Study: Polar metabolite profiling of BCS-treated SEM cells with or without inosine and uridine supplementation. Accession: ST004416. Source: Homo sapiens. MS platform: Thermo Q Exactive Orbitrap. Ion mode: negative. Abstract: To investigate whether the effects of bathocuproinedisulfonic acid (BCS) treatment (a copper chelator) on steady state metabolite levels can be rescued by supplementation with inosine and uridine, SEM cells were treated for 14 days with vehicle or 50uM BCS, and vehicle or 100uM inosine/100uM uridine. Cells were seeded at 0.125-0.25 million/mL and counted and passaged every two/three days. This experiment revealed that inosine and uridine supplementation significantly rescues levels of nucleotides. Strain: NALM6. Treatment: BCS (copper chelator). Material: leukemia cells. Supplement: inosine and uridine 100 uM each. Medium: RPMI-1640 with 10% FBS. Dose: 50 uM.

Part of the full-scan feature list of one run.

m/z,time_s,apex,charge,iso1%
129.021,328,9.7e6,-,-
177.041,328,3.5e6,-,-
99.009,334,6.6e6,1,7
143.000,336,9.8e6,-,-
89.024,339,2.9e7,-,-
226.997,339,1.9e6,-,-
289.037,340,7.9e6,1,12
275.013,340,4.3e6,1,12
85.029,340,3.1e6,-,-
187.043,340,2.8e6,-,-
129.021,341,2.5e7,1,7
112.989,341,6.7e6,1,7
426.937,341,6.2e6,1,16
362.993,341,4.9e6,1,20
347.026,341,2.8e6,1,21
758.969,341,2.1e6,-,-
288.041,341,2.0e6,-,-
143.000,342,1.4e7,1,5
233.031,342,9.3e6,1,9
99.009,342,8.0e6,-,-
145.015,343,2.9e6,-,-
112.989,344,7.2e6,1,6
111.010,344,6.9e6,1,8
102.020,344,2.1e6,-,-
116.073,353,2.2e6,-,-
138.987,354,8.5e6,-,-
112.989,354,5.3e6,-,-
114.057,358,1.1e7,-,-
128.037,358,9.4e6,-,-
87.885,361,2.1e6,-,-
128.037,365,1.8e7,-,-
173.010,366,1.9e7,-,-
254.016,366,3.0e6,1,9
275.021,366,2.3e6,-,-
119.036,366,2.0e6,-,-
159.012,366,2.0e6,-,-
586.992,371,4.9e6,1,24
105.020,373,5.8e6,-,-
111.010,373,3.5e6,-,-
364.991,377,5.8e6,1,17
75.009,377,5.5e6,-,-
275.041,377,3.6e6,1,16
146.047,377,3.6e6,1,6
189.022,377,2.0e6,-,-
172.026,377,1.8e6,-,-
303.036,378,3.0e6,-,-
115.005,378,1.9e6,-,-
391.033,379,2.3e7,1,13
105.020,379,1.8e7,1,3
390.037,379,5.6e6,-,-
461.074,379,4.8e6,1,22
304.036,379,2.5e6,-,-
135.031,379,2.5e6,-,-
191.021,380,6.0e7,1,6
261.061,380,4.2e7,1,12
129.021,380,3.6e7,1,5
383.047,380,1.5e7,1,14
305.032,380,1.0e7,1,10
171.031,380,8.4e6,1,8
180.068,380,4.3e6,1,12
99.009,380,3.7e6,-,-
219.032,380,3.3e6,-,-
112.989,380,1.9e6,-,-
190.095,381,2.4e6,-,-
206.031,385,6.5e6,-,-
406.043,385,4.6e6,1,17
323.062,386,5.4e6,1,13
790.941,387,6.3e6,1,34
128.037,387,3.9e6,-,-
409.043,387,3.4e6,-,-
394.944,387,1.9e6,-,-
111.010,388,2.8e6,-,-
790.941,394,4.5e6,1,38
114.057,395,2.0e6,-,-
130.016,396,7.2e6,1,5
99.009,398,2.2e6,-,-
103.004,404,4.9e6,-,-
195.052,408,9.6e6,1,7
367.069,408,4.1e6,1,13
339.074,408,4.0e6,1,12
245.043,409,5.1e6,1,8
381.048,411,3.5e6,1,11
316.991,413,4.2e6,1,13
308.066,413,1.9e6,-,-
103.004,414,5.1e7,1,4
165.041,414,2.6e7,1,6
337.058,414,7.9e6,1,12
309.063,414,7.7e6,1,10
320.998,414,4.0e6,-,-
137.035,414,2.5e6,-,-
278.056,415,1.5e7,-,-
279.053,416,5.7e7,1,9
75.009,416,2.1e6,-,-
163.026,417,2.3e8,1,6
135.031,417,2.2e8,1,5
103.004,417,5.9e7,1,3
355.052,417,2.7e6,-,-
307.048,418,9.5e7,1,9
327.057,418,8.0e6,1,10
306.051,419,2.4e7,-,-
341.018,419,2.4e6,1,13
369.013,419,2.1e6,-,-
263.058,419,2.0e6,1,12
173.010,422,1.2e7,-,-
174.042,424,4.5e6,-,-
335.043,426,7.6e7,1,11
334.046,426,1.9e7,-,-
181.073,428,7.4e6,1,7
129.021,431,8.7e6,-,-
190.037,432,9.4e6,1,6
309.046,433,9.2e6,1,12
365.993,433,9.0e6,1,14
94.981,433,3.1e6,-,-
115.005,435,4.0e6,-,-
144.008,436,2.4e6,-,-
87.009,437,3.4e6,-,-
129.021,439,9.5e6,-,-
351.038,440,2.3e6,1,14
87.009,441,4.2e6,-,-
363.038,443,6.7e6,1,14
317.032,443,2.0e6,-,-
99.009,444,2.2e6,-,-
171.008,445,2.0e6,-,-
129.021,447,1.1e7,-,-
71.014,447,2.7e6,-,-
345.027,447,1.9e6,1,15
147.020,448,5.1e6,-,-
99.009,451,3.3e6,-,-
130.052,451,1.9e6,1,6
291.036,452,1.5e7,1,12
71.014,452,3.6e6,-,-
146.019,453,3.9e7,-,-
115.005,454,2.4e7,-,-
664.119,454,2.6e6,1,30
147.020,455,9.8e6,-,-
145.009,455,8.1e6,-,-
337.041,455,4.5e6,-,-
242.080,455,4.5e6,1,9
182.989,455,3.2e6,-,-
145.023,455,2.5e6,-,-
145.007,455,1.9e6,-,-
99.009,456,3.9e6,-,-
145.061,456,1.8e6,-,-
319.048,458,2.1e6,1,15
145.015,459,8.6e8,-,-
292.072,459,5.0e6,1,11
215.033,459,3.3e6,-,-
161.010,459,2.5e6,-,-
180.992,460,9.0e6,1,6
214.997,460,3.7e6,-,-
118.052,460,2.5e6,-,-
160.993,460,1.9e6,-,-
115.005,461,3.0e7,1,5
129.021,461,2.3e7,1,6
87.009,461,1.0e7,1,4
145.020,461,4.5e6,-,-
311.062,461,4.0e6,1,14
231.051,461,3.4e6,-,-
195.052,462,5.8e6,1,9
165.041,463,1.7e8,1,6
226.997,463,4.0e7,1,8
143.000,463,1.4e7,1,6
365.053,463,9.2e6,-,-
99.009,463,6.1e6,-,-
309.063,463,4.0e6,-,-
391.032,463,3.9e6,1,18
208.986,464,6.0e6,-,-
323.062,464,3.3e6,1,16
210.983,464,2.2e6,-,-
174.964,464,2.0e6,-,-
278.998,464,2.0e6,-,-
226.013,464,2.0e6,1,13
339.074,466,1.9e7,1,12
96.970,466,5.6e6,-,-
338.078,466,4.7e6,-,-
175.036,466,1.8e6,-,-
175.032,467,4.2e6,-,-
175.018,467,4.1e6,-,-
364.057,467,2.3e6,-,-
348.062,467,2.1e6,-,-
349.058,469,6.5e6,1,16
337.058,469,5.4e6,1,12
98.967,470,2.2e6,-,-
265.056,471,4.4e6,1,10
168.014,471,2.9e6,-,-
145.063,472,2.2e6,-,-
139.986,475,3.0e6,-,-
331.072,476,5.4e6,-,-
435.078,477,3.1e6,1,20
87.009,478,4.0e6,-,-
662.103,479,2.8e6,1,24
169.015,481,3.3e6,1,10
145.063,482,2.7e7,1,6
347.043,482,2.5e6,1,11
127.053,482,2.0e6,-,-
375.037,483,1.2e7,1,10
245.030,483,6.0e6,-,-
249.025,483,2.9e6,-,-
393.048,483,2.3e6,-,-
129.021,484,1.0e7,-,-
